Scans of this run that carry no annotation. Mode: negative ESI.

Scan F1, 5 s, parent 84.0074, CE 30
```text
> 52.461; 98
> 55.191; 95
> 60.928; 100
> 79.480; 90
```

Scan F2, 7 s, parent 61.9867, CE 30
```text
> 61.987; 100
```

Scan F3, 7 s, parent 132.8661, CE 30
```text
> 53.138; 1
> 60.807; 1
> 61.585; 1
> 80.291; 1
> 132.866; 100
```

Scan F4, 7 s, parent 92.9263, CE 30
```text
> 66.691; 10
> 75.448; 10
> 92.926; 100
```

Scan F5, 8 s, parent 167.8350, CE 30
```text
> 132.866; 100
> 153.005; 1
> 167.835; 20
```

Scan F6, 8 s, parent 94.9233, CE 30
```text
> 76.968; 51
> 94.923; 100
```

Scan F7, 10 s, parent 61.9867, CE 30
```text
> 61.987; 100
```

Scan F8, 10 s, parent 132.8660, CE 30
```text
> 55.537; 1
> 66.328; 1
> 77.772; 1
> 114.746; 2
> 119.052; 1
> 120.040; 1
> 132.866; 100
```

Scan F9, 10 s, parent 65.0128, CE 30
```text
> 51.376; 1
> 65.013; 100
```

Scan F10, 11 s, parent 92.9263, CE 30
```text
> 65.013; 13
> 65.970; 9
> 92.926; 100
```

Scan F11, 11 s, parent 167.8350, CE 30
```text
> 132.866; 100
> 167.835; 21
```

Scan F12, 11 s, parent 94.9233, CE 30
```text
> 66.003; 12
> 76.968; 20
> 94.923; 100
```

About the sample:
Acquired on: Thermo Q Exactive Plus Orbitrap
Study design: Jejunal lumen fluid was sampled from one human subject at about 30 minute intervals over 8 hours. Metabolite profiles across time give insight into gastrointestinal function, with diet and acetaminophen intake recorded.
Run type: pooled QC
Method: HILIC, negative mode
Sample: material: Jejunum
Title: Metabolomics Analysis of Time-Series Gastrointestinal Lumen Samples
